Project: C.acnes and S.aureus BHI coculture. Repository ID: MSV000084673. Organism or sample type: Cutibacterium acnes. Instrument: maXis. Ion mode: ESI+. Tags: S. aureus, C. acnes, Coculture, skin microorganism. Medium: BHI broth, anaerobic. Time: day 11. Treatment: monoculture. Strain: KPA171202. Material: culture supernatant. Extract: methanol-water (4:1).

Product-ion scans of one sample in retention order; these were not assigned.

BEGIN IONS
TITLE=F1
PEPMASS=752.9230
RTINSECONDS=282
215.1389 100
216.1425 10
226.1178 18
261.1238 11
263.1384 25
316.1872 14
326.1739 11
340.1609 21
453.2458 29
489.2336 39
490.2372 15
540.2791 11
635.3503 17
636.3408 11
638.3507 24
653.3615 46
654.3628 16
751.3676 54
END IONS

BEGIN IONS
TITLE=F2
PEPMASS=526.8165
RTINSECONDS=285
127.0861 5
155.0816 14
229.1539 100
230.1579 7
244.1290 13
302.1499 4
END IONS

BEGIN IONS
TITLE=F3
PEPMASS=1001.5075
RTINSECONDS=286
229.1545 6
230.1129 20
233.1281 5
245.1296 6
261.1227 6
337.2228 19
365.2201 32
366.2220 6
512.2863 5
577.2955 6
594.3265 55
595.3310 14
741.3919 6
744.4069 10
772.4040 20
773.4024 8
984.4846 6
1001.5126 100
END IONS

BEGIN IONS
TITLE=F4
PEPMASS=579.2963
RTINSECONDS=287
167.0820 7
183.1480 5
212.1033 15
229.1544 100
230.1561 16
256.1308 6
309.1449 9
440.2500 4
534.2213 8
END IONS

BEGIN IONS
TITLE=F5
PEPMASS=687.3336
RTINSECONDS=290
167.0810 5
212.1026 18
217.0813 18
229.1543 100
230.1576 12
288.1188 9
309.1445 5
343.1970 5
440.2506 23
441.2527 6
534.2190 13
647.3032 6
END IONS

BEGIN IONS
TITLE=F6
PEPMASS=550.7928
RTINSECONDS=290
133.0601 5
136.0751 15
155.0807 10
183.1481 12
213.0870 13
217.1336 11
230.1135 100
231.1162 12
235.1436 18
245.1283 9
252.1337 10
263.1385 9
337.2228 30
338.2274 7
365.2188 22
366.2233 5
399.2008 5
END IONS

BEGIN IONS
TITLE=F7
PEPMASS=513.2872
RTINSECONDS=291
120.0803 9
171.1485 21
195.1129 6
199.1442 8
209.0912 5
217.1335 10
227.1024 6
245.1140 100
246.1180 11
342.1816 25
343.1848 5
355.1618 4
358.2123 9
427.2705 11
455.2654 29
456.2688 7
472.2916 13
486.2711 7
END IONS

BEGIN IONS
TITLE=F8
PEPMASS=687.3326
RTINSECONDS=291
167.0816 5
212.1028 18
217.0817 18
229.1543 100
230.1581 13
288.1192 9
309.1452 5
343.1976 4
440.2503 25
441.2532 6
534.2192 12
647.3041 6
END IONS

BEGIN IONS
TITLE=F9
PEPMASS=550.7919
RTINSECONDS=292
136.0752 12
155.0806 9
183.1492 13
213.0869 14
217.1334 12
230.1131 100
231.1159 9
235.1438 17
245.1286 9
252.1340 9
263.1389 8
337.2231 33
338.2263 7
365.2187 20
366.2207 5
399.2018 6
END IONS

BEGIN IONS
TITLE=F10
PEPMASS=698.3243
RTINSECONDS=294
183.1474 8
211.1465 10
212.1022 13
217.0812 37
217.1295 7
218.0870 9
229.1546 100
230.1145 19
230.1553 20
244.1319 12
245.1154 7
288.1183 13
309.1398 7
365.1768 8
440.2458 15
441.2492 6
457.2821 7
622.0302 14
END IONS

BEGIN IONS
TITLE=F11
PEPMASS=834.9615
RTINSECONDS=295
136.0750 32
181.0957 27
197.1248 10
213.1225 25
215.1322 12
229.1540 100
230.1127 28
244.1294 13
275.1001 14
292.1278 91
293.1314 18
310.2144 11
421.1708 81
422.1712 26
617.2963 14
618.2941 11
730.3751 17
834.9590 25
END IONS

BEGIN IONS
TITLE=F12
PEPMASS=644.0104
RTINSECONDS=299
166.0517 61
171.1476 21
197.1279 19
199.1046 43
211.1430 35
227.1019 58
229.1549 37
244.1289 90
245.1280 27
279.1368 34
319.2076 28
326.2021 23
344.1788 100
455.2578 21
505.2258 31
583.3225 84
584.3225 24
644.0071 22
END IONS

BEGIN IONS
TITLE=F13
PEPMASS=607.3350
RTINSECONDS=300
136.0745 8
155.0811 4
183.1489 9
185.1630 10
213.0851 13
213.1585 14
217.1339 6
230.1125 100
231.1161 12
245.1273 7
337.2223 21
365.2166 18
376.2232 5
399.2021 6
594.3184 5
END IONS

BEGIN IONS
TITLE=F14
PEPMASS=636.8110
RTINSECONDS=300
159.0760 9
167.0833 7
183.1473 10
185.0914 7
187.0708 5
197.1267 5
212.1033 20
229.1536 100
230.1142 8
230.1549 8
309.1434 5
310.2137 5
314.1681 19
315.1728 6
394.1572 8
440.2503 15
516.2043 6
534.2156 17
END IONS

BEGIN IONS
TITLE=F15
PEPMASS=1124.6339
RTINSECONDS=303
342.1798 8
344.1807 10
454.2286 4
455.2664 10
472.2389 11
583.3235 39
584.3290 13
653.4008 10
654.4049 5
682.3940 5
781.4606 57
782.4652 26
783.4659 7
926.4988 100
927.5012 55
928.5046 15
1124.6351 59
END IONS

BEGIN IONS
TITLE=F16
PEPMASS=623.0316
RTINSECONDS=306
287.9466 5
289.9452 6
331.9553 10
351.9616 8
353.9552 4
393.9713 18
395.9678 4
413.9779 12
415.9714 12
455.9879 17
457.9819 5
475.9943 19
477.9890 40
540.0063 100
541.0104 10
558.0168 31
559.0212 5
623.0322 97
END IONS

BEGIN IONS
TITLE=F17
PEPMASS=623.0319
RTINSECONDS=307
287.9501 5
289.9433 7
331.9541 14
351.9596 8
353.9539 5
373.9646 5
393.9719 22
413.9763 13
415.9739 14
455.9870 20
457.9825 7
475.9947 22
477.9898 43
478.9876 6
540.0068 100
541.0103 11
558.0167 33
623.0328 93
END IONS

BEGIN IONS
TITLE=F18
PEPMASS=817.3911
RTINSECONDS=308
129.1018 14
213.1234 14
228.1717 7
229.1529 14
244.1278 35
259.0909 18
409.2063 7
453.2853 7
482.1856 9
580.1641 15
581.3292 8
629.2406 55
630.2470 17
680.3977 17
727.2167 100
728.2217 27
808.4939 17
817.3854 15
END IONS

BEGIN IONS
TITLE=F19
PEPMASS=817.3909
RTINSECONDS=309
129.1029 19
213.1230 24
228.1708 15
229.1542 12
230.1146 12
244.1294 35
259.0942 20
353.1419 18
482.1891 12
580.1655 15
581.3287 18
629.2380 63
630.2408 23
680.3936 16
727.2180 100
728.2153 35
808.4887 23
817.3928 12
END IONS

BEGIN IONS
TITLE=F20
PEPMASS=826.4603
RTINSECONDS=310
212.1022 14
227.1028 27
229.1594 9
230.1115 20
244.1261 10
296.1954 8
331.1623 13
344.1796 100
345.1842 17
395.2660 12
440.2515 19
472.2384 8
583.3184 30
584.3278 9
626.3489 15
707.4025 15
725.4197 40
726.4276 18
END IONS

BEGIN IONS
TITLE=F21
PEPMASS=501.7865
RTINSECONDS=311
120.0805 13
136.0748 32
155.0826 29
183.1497 8
185.1651 50
213.1589 25
217.1346 54
229.1541 100
230.1553 17
233.1291 10
245.1298 35
246.1320 7
261.1254 23
286.1757 27
337.2213 7
383.2276 39
384.2298 11
399.2018 13
END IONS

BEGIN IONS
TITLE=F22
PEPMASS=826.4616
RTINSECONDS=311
213.1238 9
227.1023 31
229.1536 14
230.1126 19
244.1286 15
296.1974 19
331.1592 15
344.1813 100
345.1839 27
395.2630 9
440.2511 17
455.2603 12
583.3222 37
584.3246 11
626.3479 21
707.4092 20
725.4167 52
726.4061 10
END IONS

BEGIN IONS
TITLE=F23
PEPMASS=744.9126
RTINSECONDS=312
169.1331 51
197.1291 12
229.1544 100
230.1586 15
310.2128 5
338.1340 30
339.1364 5
367.2325 5
409.2077 35
410.2092 8
437.2027 61
438.2063 14
522.2910 4
550.2883 16
551.2934 5
607.3116 9
625.3732 5
686.3990 8
END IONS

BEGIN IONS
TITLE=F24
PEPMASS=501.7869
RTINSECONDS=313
120.0797 8
127.0837 7
136.0759 31
155.0797 28
183.1472 15
185.1635 57
213.1586 36
217.1322 38
229.1541 100
230.1560 14
245.1286 37
252.1386 8
261.1237 11
286.1754 20
358.2096 7
383.2280 43
399.1992 16
408.1868 10
END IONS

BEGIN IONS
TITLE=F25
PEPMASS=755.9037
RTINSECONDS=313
169.1331 43
197.1249 10
213.1251 9
229.1538 100
230.1566 8
244.1265 7
338.1357 27
344.1793 21
360.1920 9
409.2065 18
437.2013 48
438.2023 10
550.2789 16
588.2962 9
607.2996 10
622.0263 7
686.3810 10
755.9005 62
END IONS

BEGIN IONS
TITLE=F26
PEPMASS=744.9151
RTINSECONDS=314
169.1333 41
170.1351 5
197.1285 11
229.1540 100
230.1579 13
310.2135 5
338.1337 29
339.1375 5
409.2087 34
410.2119 8
437.2020 63
438.2065 14
522.2937 5
550.2878 18
551.2868 4
607.3091 5
686.3997 10
687.4009 5
END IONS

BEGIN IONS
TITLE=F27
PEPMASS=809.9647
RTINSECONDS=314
263.1399 15
360.1922 100
361.1950 20
459.2569 5
638.3483 4
END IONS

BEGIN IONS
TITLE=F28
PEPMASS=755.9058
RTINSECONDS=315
169.1333 20
213.1211 17
229.1533 100
230.1132 17
230.1558 16
244.1299 11
245.1124 19
263.1401 20
338.1304 14
344.1810 13
360.1909 62
361.1914 18
409.2126 24
437.2028 38
550.2822 12
588.2936 12
686.3919 13
755.8978 52
END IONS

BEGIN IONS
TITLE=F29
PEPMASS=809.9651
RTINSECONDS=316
263.1387 19
360.1921 100
361.1939 25
END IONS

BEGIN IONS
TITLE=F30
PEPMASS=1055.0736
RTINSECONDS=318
200.1371 5
228.1317 7
245.1128 100
246.1173 13
583.3209 18
584.3326 6
638.3576 4
827.4319 30
828.4294 12
829.4410 5
849.4155 6
865.4760 4
926.4932 4
941.0169 7
941.5162 8
942.0048 4
1055.0714 16
END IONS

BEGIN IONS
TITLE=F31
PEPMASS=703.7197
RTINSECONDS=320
155.1179 12
200.1390 82
201.1398 11
228.1328 29
229.1547 15
230.1125 11
244.1288 12
245.1130 100
246.1161 17
342.1794 15
455.2715 9
472.2904 9
537.2999 8
583.3223 20
584.3355 11
638.3506 18
644.0139 10
700.3992 8
END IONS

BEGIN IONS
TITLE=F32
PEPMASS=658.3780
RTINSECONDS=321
120.0788 12
226.1159 9
229.1552 9
245.1135 100
246.1168 11
282.1446 12
299.1689 9
332.1440 13
342.1826 16
355.1638 7
427.2746 7
453.2238 7
455.2684 13
486.2650 9
537.3002 7
583.3186 24
584.3246 8
638.3525 7
END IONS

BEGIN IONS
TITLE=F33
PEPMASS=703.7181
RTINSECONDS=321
116.0691 14
120.0770 13
169.1307 11
200.1397 52
212.1057 11
228.1340 25
229.1537 44
244.1291 30
245.1116 100
246.1127 13
326.2102 12
355.1628 11
361.1349 11
481.2595 14
509.2593 19
583.3344 14
638.3504 14
644.0131 23
END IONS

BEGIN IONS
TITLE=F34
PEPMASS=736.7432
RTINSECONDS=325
155.1161 8
183.1126 15
199.1050 8
200.1397 100
201.1412 16
227.1029 42
228.1330 36
229.1154 7
308.1973 8
326.1693 8
342.1819 10
344.1817 78
345.1874 18
455.2661 13
583.3229 36
584.3239 11
638.3511 23
639.3559 10
END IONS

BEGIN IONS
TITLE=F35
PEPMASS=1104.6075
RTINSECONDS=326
227.1012 9
325.1862 5
344.1811 100
345.1846 17
472.2400 9
583.3183 8
584.3297 5
865.4799 5
926.4946 30
927.4980 17
948.4604 6
1104.6155 9
END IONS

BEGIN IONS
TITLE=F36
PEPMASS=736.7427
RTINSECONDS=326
169.1336 10
199.1100 11
200.1391 100
201.1416 16
227.1010 28
228.1333 41
229.1521 18
230.1105 11
245.1105 15
296.1962 11
342.1790 14
344.1803 82
455.2654 15
472.2940 12
583.3239 42
584.3267 11
638.3521 17
639.3511 11
END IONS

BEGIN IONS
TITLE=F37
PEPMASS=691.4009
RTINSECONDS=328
155.0828 11
199.1077 11
215.1379 100
216.1419 11
227.1042 17
229.1517 8
244.1289 8
272.1599 55
280.1648 10
308.1587 8
344.1794 19
385.2467 15
393.2469 32
394.2532 8
421.2429 27
478.2664 41
583.3240 16
584.3258 8
END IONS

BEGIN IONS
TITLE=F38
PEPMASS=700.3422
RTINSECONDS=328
183.1503 5
211.1451 5
212.1026 18
215.1020 6
229.1546 100
230.1568 15
243.0968 14
309.1516 7
314.1328 16
343.1977 6
440.2517 23
441.2507 9
498.2127 4
509.2544 5
534.2194 20
535.2175 7
627.2834 7
647.2996 7
END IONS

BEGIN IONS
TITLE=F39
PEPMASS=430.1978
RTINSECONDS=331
124.0385 8
145.0578 11
159.0729 7
170.0433 29
187.0676 14
197.1271 100
198.1333 8
205.0806 54
206.0834 9
215.1376 16
225.1207 32
226.1228 9
230.1154 7
340.1497 13
341.1593 8
380.6618 14
385.1631 6
430.1990 9
END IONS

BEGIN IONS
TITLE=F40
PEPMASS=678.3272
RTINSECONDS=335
167.0836 10
183.1481 7
184.1082 6
185.0927 7
199.0711 25
212.1019 28
229.1543 100
230.1113 9
230.1599 10
244.1269 16
245.1276 10
314.1497 6
332.1556 7
440.2508 24
516.2123 6
534.2205 32
629.2904 6
647.3044 14
END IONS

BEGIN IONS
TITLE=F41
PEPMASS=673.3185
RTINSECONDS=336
147.0762 20
187.1090 4
217.1217 4
226.1170 7
227.1030 7
229.1535 6
230.1137 7
244.1292 100
245.1319 19
246.1375 6
267.1353 38
332.1429 6
407.1893 5
END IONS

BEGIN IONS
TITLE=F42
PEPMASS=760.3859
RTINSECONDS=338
120.0820 14
130.0560 7
136.0624 10
188.0751 7
217.1230 9
227.0938 7
229.1370 7
244.1308 20
244.1670 8
272.1717 7
273.1305 7
286.0692 8
344.1799 8
354.1747 8
604.3530 9
661.3169 18
662.3183 10
760.3858 100
END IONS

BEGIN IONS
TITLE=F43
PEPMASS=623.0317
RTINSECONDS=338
287.9465 4
289.9424 7
291.9388 4
331.9534 11
351.9612 8
393.9712 24
395.9685 4
413.9771 15
415.9749 14
455.9870 21
457.9813 6
475.9944 24
477.9893 37
478.9869 5
540.0063 100
541.0093 13
558.0167 31
623.0311 99
END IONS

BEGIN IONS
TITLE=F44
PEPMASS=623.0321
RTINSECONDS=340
287.9480 4
289.9427 6
331.9533 10
351.9588 7
353.9577 4
393.9707 20
413.9782 14
415.9702 12
455.9854 14
457.9852 4
475.9935 18
477.9895 36
540.0054 87
541.0079 10
558.0167 30
623.0317 100
END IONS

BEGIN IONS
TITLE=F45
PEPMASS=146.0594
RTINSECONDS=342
117.0565 73
118.0634 100
119.0633 10
121.0724 5
143.0707 11
END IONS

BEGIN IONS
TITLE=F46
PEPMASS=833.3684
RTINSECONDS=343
129.0993 6
136.0742 13
185.0916 21
215.1489 5
225.1239 5
229.1571 8
260.1238 100
261.1263 12
262.1266 6
326.2085 5
340.1485 44
341.1580 8
383.1904 16
405.2053 6
411.1866 30
412.1955 10
423.1921 11
574.2686 5
END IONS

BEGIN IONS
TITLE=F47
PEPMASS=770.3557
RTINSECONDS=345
136.0754 6
142.0952 6
152.0679 6
213.0894 7
225.1293 5
226.1239 6
229.1528 7
230.1131 100
231.1133 14
267.1410 4
284.1192 6
288.1179 4
329.1002 20
330.0931 6
414.1930 5
426.2083 5
442.1839 21
457.2283 5
END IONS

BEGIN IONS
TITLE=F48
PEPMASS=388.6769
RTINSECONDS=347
136.0747 66
137.0807 5
141.0659 5
159.0739 7
185.0892 10
187.0734 5
197.1270 81
198.1328 8
203.1018 100
204.1087 5
225.1233 44
229.1187 6
312.1552 7
340.1494 53
341.1553 5
348.1540 4
366.1685 4
383.1890 9
END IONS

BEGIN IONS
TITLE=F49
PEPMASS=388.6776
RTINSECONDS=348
136.0755 75
137.0788 4
141.0675 4
159.0766 6
185.0918 10
187.0679 5
197.1280 87
198.1307 7
203.1024 100
204.1052 10
225.1234 38
226.1234 6
229.1164 6
340.1489 49
341.1545 7
END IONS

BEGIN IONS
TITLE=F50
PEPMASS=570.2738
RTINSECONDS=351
101.0768 7
155.0792 15
156.0830 8
186.1271 7
226.1088 11
229.1543 26
230.1123 100
231.1122 11
240.0927 7
266.1517 8
284.1088 9
376.1697 10
379.1891 7
397.2047 9
439.1941 8
468.2348 7
469.1953 10
490.0114 7
END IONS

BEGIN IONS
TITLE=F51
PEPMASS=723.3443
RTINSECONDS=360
146.0788 5
183.1559 7
195.0764 5
212.1027 24
229.1542 100
230.1139 8
230.1625 8
244.1308 10
289.1021 18
343.1966 7
360.1386 21
440.2496 32
441.2466 8
516.2021 7
534.2158 18
535.2144 6
622.0367 6
647.3008 10
END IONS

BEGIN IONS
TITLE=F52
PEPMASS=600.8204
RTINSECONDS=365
136.0747 16
183.1470 18
211.1414 27
217.1301 14
229.1525 79
230.1193 21
245.1209 19
247.1215 15
266.1460 17
275.1107 19
286.1757 26
312.1541 23
337.2192 13
383.2297 100
384.2300 21
399.2044 20
411.2276 27
412.2294 16
END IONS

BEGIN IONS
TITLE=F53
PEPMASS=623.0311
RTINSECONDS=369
269.9364 5
289.9441 7
331.9536 11
351.9594 9
353.9559 5
393.9694 19
413.9767 15
415.9734 14
455.9874 18
457.9833 7
475.9936 22
477.9888 41
478.9859 5
540.0052 100
541.0095 11
558.0162 37
559.0179 5
623.0311 97
END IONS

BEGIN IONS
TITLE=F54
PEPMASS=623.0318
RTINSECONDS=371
287.9464 5
289.9422 6
331.9550 10
333.9503 4
351.9588 9
353.9531 5
393.9700 21
413.9753 13
415.9731 12
455.9864 21
457.9841 7
475.9937 24
477.9883 36
478.9857 5
540.0052 96
541.0067 11
558.0162 31
623.0308 100
END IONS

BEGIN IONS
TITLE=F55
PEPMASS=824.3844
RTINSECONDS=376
212.1024 27
213.0864 15
217.0822 12
229.1549 100
230.1553 19
314.1480 13
358.1415 12
376.1483 12
427.1593 16
440.2503 37
473.1675 20
491.1713 33
492.1895 11
516.2070 13
534.2236 22
562.2158 21
563.2189 10
647.3127 18
END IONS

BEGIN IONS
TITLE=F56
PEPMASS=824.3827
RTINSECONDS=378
212.1035 22
217.0774 9
229.1542 100
275.1011 9
288.1207 18
339.1701 8
376.1500 13
440.2506 34
445.1767 16
473.1621 23
491.1762 80
492.1863 10
517.2040 9
534.2160 25
562.2154 14
629.3021 9
647.3043 14
822.3868 10
END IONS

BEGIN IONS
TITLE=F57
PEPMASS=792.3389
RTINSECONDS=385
102.0529 5
203.0998 16
204.1012 5
223.1036 5
230.1049 6
230.1627 6
244.1293 7
245.1131 6
247.2171 5
261.1162 8
263.1492 6
307.1231 11
338.1390 8
401.0554 5
406.1959 100
407.1966 31
409.1701 16
440.1556 5
END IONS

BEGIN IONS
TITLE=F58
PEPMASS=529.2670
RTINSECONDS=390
227.1172 72
228.1226 12
229.1528 14
255.1131 100
256.1154 15
283.1104 11
END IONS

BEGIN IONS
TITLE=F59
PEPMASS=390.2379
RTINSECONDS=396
103.0565 6
118.0826 6
119.9555 6
120.0791 21
132.0806 26
133.0874 6
149.0850 6
159.1039 6
174.1306 7
188.1425 100
189.1481 7
213.0895 6
227.1163 6
231.1515 17
245.1586 26
252.0236 6
273.1629 12
277.1517 39
END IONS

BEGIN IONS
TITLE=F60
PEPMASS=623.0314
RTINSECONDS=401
287.9483 5
289.9431 8
290.9279 5
291.9389 5
331.9541 13
351.9589 10
393.9720 21
413.9762 15
415.9716 14
455.9865 20
457.9850 7
475.9937 26
477.9885 40
478.9930 5
540.0052 100
541.0057 9
558.0160 35
623.0303 95
END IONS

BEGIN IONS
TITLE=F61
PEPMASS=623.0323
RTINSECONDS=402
289.9424 6
290.9273 6
331.9548 11
351.9589 11
353.9565 5
393.9709 24
395.9660 5
413.9769 14
415.9738 16
455.9877 20
457.9850 6
475.9941 22
477.9890 40
478.9861 6
540.0057 100
541.0097 13
558.0172 34
623.0318 93
END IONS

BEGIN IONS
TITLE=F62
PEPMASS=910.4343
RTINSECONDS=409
120.0813 5
129.1008 5
215.1331 5
225.0824 8
229.1521 7
230.1178 6
233.1374 5
260.1192 5
294.1413 8
345.1323 8
383.2236 5
600.6719 5
623.2258 5
650.3393 6
709.3293 5
797.3481 7
798.3617 13
910.4343 100
END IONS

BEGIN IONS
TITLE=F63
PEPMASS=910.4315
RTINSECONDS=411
154.0452 5
245.1249 9
293.1324 5
349.1608 6
405.1736 5
405.2020 4
440.1872 5
515.1539 5
680.3906 5
798.3516 6
866.4359 4
908.3468 4
910.4348 100
END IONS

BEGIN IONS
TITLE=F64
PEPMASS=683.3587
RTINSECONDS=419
183.1563 5
213.0869 7
229.1519 7
230.1123 100
231.1152 6
245.1101 4
355.1872 12
622.0237 23
END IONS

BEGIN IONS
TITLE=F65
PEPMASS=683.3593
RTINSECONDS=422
129.1006 6
133.0583 4
173.1321 4
213.0877 6
217.1208 6
230.1124 100
231.1144 17
244.9643 5
340.1816 5
355.1829 19
383.2211 6
540.0102 4
622.0330 21
623.0287 6
END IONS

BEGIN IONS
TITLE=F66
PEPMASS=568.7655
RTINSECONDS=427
127.0866 9
141.1001 13
155.0816 9
169.0956 14
186.1232 100
201.1239 37
214.1177 28
229.1158 7
266.1488 12
284.1233 72
285.1274 12
300.1553 10
312.1559 26
369.2132 18
397.2078 37
398.2102 9
429.2352 9
496.2789 11
END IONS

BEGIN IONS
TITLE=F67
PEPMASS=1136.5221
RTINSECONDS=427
186.1281 10
214.1196 14
284.1287 27
397.2099 43
496.2755 31
582.3307 11
610.3190 16
625.3192 11
640.2979 13
709.3832 27
710.3913 10
825.4278 48
826.4371 35
923.4140 71
924.4100 30
1038.5487 11
1039.5590 10
1136.5267 100
END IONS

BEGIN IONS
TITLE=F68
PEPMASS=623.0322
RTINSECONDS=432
289.9419 6
329.9568 4
331.9528 12
351.9605 8
373.9667 6
393.9709 21
413.9781 15
415.9724 13
455.9881 18
457.9861 7
475.9944 26
477.9897 37
478.9904 4
540.0063 100
541.0092 11
558.0175 34
559.0186 5
623.0312 94
END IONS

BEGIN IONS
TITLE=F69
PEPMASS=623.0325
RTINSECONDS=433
289.9441 6
290.9282 5
329.9585 5
331.9548 11
351.9608 8
373.9622 4
393.9717 23
413.9783 13
415.9743 16
455.9880 21
457.9836 8
475.9937 23
477.9909 41
540.0072 100
541.0099 11
558.0182 31
559.0218 4
623.0330 93
END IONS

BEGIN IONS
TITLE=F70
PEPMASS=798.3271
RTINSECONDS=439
130.0433 4
179.0426 4
226.1160 6
229.1587 8
234.1356 4
397.1743 6
441.1656 5
450.1481 4
459.1853 64
460.1909 13
461.1889 6
528.2062 5
568.2252 7
571.2656 5
574.2155 18
711.2917 8
736.3481 5
798.3310 100
END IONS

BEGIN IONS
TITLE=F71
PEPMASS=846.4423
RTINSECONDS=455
119.0841 43
120.0869 6
135.0817 9
136.0836 9
245.1105 6
281.1391 9
415.2129 18
416.2212 7
437.1925 100
438.1924 8
END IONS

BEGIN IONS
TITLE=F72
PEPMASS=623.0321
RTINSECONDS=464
287.9461 6
289.9442 6
290.9283 6
291.9385 5
331.9529 11
351.9594 9
393.9713 23
413.9775 14
415.9720 17
455.9881 18
457.9835 6
475.9947 25
477.9892 39
478.9904 5
540.0067 100
541.0095 12
558.0150 34
623.0338 95
END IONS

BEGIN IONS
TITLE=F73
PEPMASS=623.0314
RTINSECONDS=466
289.9436 6
291.9381 5
331.9534 11
351.9591 9
353.9552 6
373.9623 5
393.9708 23
413.9756 14
415.9718 15
455.9876 17
457.9830 7
475.9938 19
477.9893 39
478.9887 5
540.0056 100
541.0090 12
558.0151 28
623.0314 84
END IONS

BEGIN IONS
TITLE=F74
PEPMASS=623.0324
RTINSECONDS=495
269.9366 6
287.9490 5
289.9421 7
331.9535 11
333.9507 5
351.9597 9
353.9559 6
393.9700 25
413.9768 14
415.9731 16
455.9883 21
457.9836 7
475.9937 21
477.9904 36
540.0048 100
541.0110 12
558.0146 35
623.0323 89
END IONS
